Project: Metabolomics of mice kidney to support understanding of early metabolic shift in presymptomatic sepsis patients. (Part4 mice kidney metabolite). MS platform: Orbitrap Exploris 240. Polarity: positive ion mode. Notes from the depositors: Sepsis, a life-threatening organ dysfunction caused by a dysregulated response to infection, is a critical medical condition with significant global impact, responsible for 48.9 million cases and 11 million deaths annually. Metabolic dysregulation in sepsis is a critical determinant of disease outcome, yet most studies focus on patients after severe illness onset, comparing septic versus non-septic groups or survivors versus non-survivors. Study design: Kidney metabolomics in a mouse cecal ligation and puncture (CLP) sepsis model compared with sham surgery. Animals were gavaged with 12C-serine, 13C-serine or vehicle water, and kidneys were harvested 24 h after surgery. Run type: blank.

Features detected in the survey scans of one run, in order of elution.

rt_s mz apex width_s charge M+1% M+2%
822 185.154 6.0e4 19 - - -
822 330.009 5.8e4 6 - - -
822 439.379 5.6e4 11 - - -
823 672.526 1.6e5 6 - - -
823 249.206 8.3e4 63 - - -
823 469.329 6.7e4 9 - - -
823 184.133 5.5e4 7 - - -
824 366.373 2.7e5 32 1 24 -
824 600.698 8.0e4 112 - - -
824 196.126 7.3e4 5 - - -
824 103.075 6.3e4 18 - - -
824 282.204 5.5e4 18 - - -
824 513.417 5.4e4 5 - - -
825 103.050 7.3e4 21 - - -
825 246.178 6.7e4 42 - - -
825 422.311 6.6e4 3 - - -
825 215.070 5.7e4 8 - - -
825 518.813 7.7e4 59 - - -
825 88.039 6.3e4 5 - - -
826 340.394 1.2e5 20 - - -
826 135.080 5.9e4 3 - - -
826 195.101 5.2e4 8 - - -
827 143.070 7.9e4 16 - - -
827 163.075 7.7e4 40 - - -
827 326.147 7.0e4 30 - - -
827 628.499 1.7e5 9 - - -
827 281.246 1.6e5 9 - - -
827 388.355 8.9e4 18 - - -
827 512.416 8.3e4 29 - - -
827 469.296 8.0e4 28 - - -
827 183.174 7.4e4 57 - - -
827 448.350 6.0e4 12 - - -
827 213.160 5.8e4 24 - - -
828 379.282 7.9e4 6 - - -
829 89.964 6.8e4 22 - - -
829 528.768 6.5e4 23 - - -
829 331.889 6.5e4 10 - - -
829 369.240 6.0e4 8 - - -
829 397.272 5.6e4 12 - - -
829 614.484 5.3e4 7 - - -
829 313.310 5.2e4 12 - - -
829 257.247 5.0e4 7 - - -
829 287.269 8.2e4 43 - - -
829 230.183 6.4e4 34 - - -
829 245.051 6.4e4 15 - - -
829 288.290 6.1e4 24 - - -
829 568.442 5.0e4 5 - - -
830 135.969 6.1e4 4 - - -
830 265.253 5.8e4 7 - - -
830 184.144 5.3e4 12 - - -
831 691.351 6.6e4 5 - - -
831 584.473 2.3e5 8 1 34 -
831 653.407 6.9e4 7 - - -
831 760.463 6.4e4 7 - - -
831 177.956 6.2e4 9 - - -
831 579.362 5.6e4 3 - - -
831 155.047 5.1e4 5 - - -
832 464.431 7.8e4 14 - - -
832 455.288 6.9e4 11 - - -
832 376.819 5.0e4 6 - - -
832 343.296 5.6e4 14 - - -
833 279.232 6.8e4 20 - - -
833 153.127 6.5e4 23 - - -
833 229.143 5.7e4 16 - - -
834 87.084 2.0e5 8 - - -
834 136.990 7.0e4 17 - - -
834 631.393 6.9e4 7 - - -
834 369.240 6.0e4 6 - - -
834 540.447 2.9e5 7 1 30 -
834 524.416 7.1e4 6 - - -
834 716.437 6.9e4 23 - - -
834 193.970 6.2e4 11 - - -
834 211.095 5.8e4 12 - - -
835 522.753 5.5e4 10 - - -
835 225.110 5.2e4 5 - - -
836 308.295 9.1e4 6 - - -
836 521.829 8.0e4 11 - - -
836 150.112 7.5e4 38 - - -
836 624.236 7.3e4 11 - - -
836 152.969 6.0e4 20 - - -
836 328.012 5.7e4 6 - - -
836 215.070 5.6e4 6 - - -
836 215.126 5.6e4 14 - - -
836 253.142 6.9e4 80 - - -
836 297.242 6.5e4 5 - - -
836 177.956 6.4e4 8 - - -
836 246.243 5.2e4 7 - - -
837 496.421 3.1e5 8 - - -
837 139.075 7.3e4 30 - - -
837 285.206 5.9e4 9 - - -
837 376.379 4.9e4 5 - - -
838 440.869 7.3e4 18 - - -
838 196.126 6.7e4 5 - - -
838 467.302 6.4e4 3 - - -
838 218.211 6.2e4 22 - - -
838 127.112 6.4e4 15 - - -
839 497.424 8.9e4 6 - - -
840 258.215 7.8e4 23 - - -
840 612.469 7.5e4 7 - - -
840 653.407 5.8e4 6 - - -
